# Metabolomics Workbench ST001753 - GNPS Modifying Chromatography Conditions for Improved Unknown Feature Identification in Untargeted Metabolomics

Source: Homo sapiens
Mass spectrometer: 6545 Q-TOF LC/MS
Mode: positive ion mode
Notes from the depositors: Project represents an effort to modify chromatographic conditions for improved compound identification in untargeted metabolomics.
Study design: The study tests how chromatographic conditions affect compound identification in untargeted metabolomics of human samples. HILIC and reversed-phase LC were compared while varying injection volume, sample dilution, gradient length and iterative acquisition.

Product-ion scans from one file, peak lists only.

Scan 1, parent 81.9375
40.987 = 182; 50.990 = 1000

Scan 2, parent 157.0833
52.946 = 448; 56.942 = 426; 70.956 = 305; 71.948 = 238; 83.930 = 1000; 87.951 = 292; 92.967 = 131; 112.900 = 246; 120.956 = 790; 138.951 = 594

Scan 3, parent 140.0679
43.054 = 198; 54.947 = 447; 60.986 = 168; 65.938 = 144; 68.944 = 298; 80.061 = 179; 83.930 = 1000; 95.973 = 293; 96.076 = 235; 121.955 = 184

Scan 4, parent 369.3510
57.070 = 296; 67.053 = 206; 71.086 = 549; 95.086 = 401; 121.103 = 227; 147.116 = 812; 149.130 = 338; 161.132 = 365; 175.147 = 250; 369.347 = 1000

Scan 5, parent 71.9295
42.034 = 1000; 44.050 = 553; 55.054 = 105; 55.934 = 368; 55.956 = 210; 56.049 = 187; 57.057 = 158; 71.929 = 834

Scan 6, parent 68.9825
40.494 = 965; 42.035 = 1000; 42.062 = 51; 53.941 = 423

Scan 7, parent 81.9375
40.989 = 311; 53.038 = 1000; 54.948 = 175; 67.043 = 262

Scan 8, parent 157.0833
56.965 = 1000; 67.001 = 483; 68.942 = 389; 68.983 = 269; 82.947 = 984; 82.963 = 422; 82.981 = 564; 88.981 = 432; 110.959 = 531; 126.935 = 420

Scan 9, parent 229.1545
58.063 = 81; 60.079 = 136; 68.047 = 23; 70.063 = 511; 98.056 = 46; 114.051 = 62; 124.072 = 47; 142.083 = 533; 170.078 = 33; 229.151 = 1000

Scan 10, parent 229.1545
58.063 = 90; 60.079 = 135; 68.047 = 45; 70.063 = 481; 114.052 = 55; 124.072 = 34; 142.083 = 543; 229.151 = 1000

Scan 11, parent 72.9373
41.038 = 90; 43.018 = 55; 43.038 = 37; 44.994 = 97; 55.017 = 113; 55.054 = 127; 55.934 = 687; 58.022 = 57; 72.937 = 1000

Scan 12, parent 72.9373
42.999 = 68; 43.018 = 61; 44.992 = 91; 45.033 = 164; 55.019 = 129; 55.053 = 94; 55.934 = 459; 56.965 = 119; 58.041 = 175; 72.937 = 1000

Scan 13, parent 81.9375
40.988 = 1000; 41.013 = 41; 53.039 = 513; 56.965 = 339

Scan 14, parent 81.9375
40.987 = 980; 55.055 = 948; 67.042 = 1000; 80.051 = 525

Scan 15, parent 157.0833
44.991 = 386; 51.939 = 234; 71.007 = 268; 72.937 = 252; 72.986 = 491; 87.003 = 340; 92.966 = 316; 111.986 = 223; 114.996 = 269; 130.066 = 1000

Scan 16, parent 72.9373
43.018 = 44; 44.979 = 101; 44.992 = 74; 45.034 = 87; 55.935 = 752; 57.057 = 70; 72.937 = 1000

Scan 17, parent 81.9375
40.987 = 226; 67.043 = 1000; 77.037 = 438; 80.050 = 452

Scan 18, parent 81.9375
40.989 = 1000; 41.017 = 42; 47.959 = 416; 55.933 = 251; 62.964 = 538; 72.937 = 842; 79.978 = 78

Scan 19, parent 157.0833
52.948 = 655; 56.943 = 511; 57.934 = 320; 83.929 = 734; 84.932 = 493; 94.957 = 315; 96.936 = 1000; 97.967 = 344; 98.976 = 407; 110.975 = 308

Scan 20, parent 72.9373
44.998 = 51; 55.054 = 102; 55.935 = 920; 57.054 = 51; 72.937 = 1000

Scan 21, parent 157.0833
52.948 = 869; 56.942 = 407; 56.965 = 1000; 83.929 = 657; 85.012 = 450; 88.997 = 489; 96.939 = 349; 124.955 = 375; 127.884 = 328; 138.952 = 354

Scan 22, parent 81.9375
40.987 = 1000; 42.041 = 297; 55.934 = 258; 67.041 = 747

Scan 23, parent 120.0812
77.036 = 444; 91.052 = 177; 93.067 = 97; 103.052 = 1000; 120.078 = 304

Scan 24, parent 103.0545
51.021 = 140; 77.036 = 1000; 103.051 = 197

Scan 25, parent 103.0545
51.021 = 118; 77.036 = 1000; 103.052 = 161

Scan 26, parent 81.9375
40.989 = 926; 55.933 = 898; 67.040 = 153; 78.041 = 1000; 81.936 = 268

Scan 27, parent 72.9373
41.038 = 47; 42.034 = 103; 44.049 = 106; 55.935 = 857; 72.937 = 1000

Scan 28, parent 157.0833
40.970 = 341; 52.947 = 829; 55.054 = 368; 72.936 = 266; 83.929 = 422; 92.966 = 399; 96.938 = 1000; 120.938 = 288; 126.085 = 465; 138.950 = 323

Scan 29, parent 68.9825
40.026 = 380; 41.039 = 730; 42.035 = 1000; 42.471 = 228; 54.938 = 449; 56.963 = 181

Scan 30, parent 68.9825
42.034 = 1000; 43.019 = 354; 53.939 = 148; 55.934 = 344
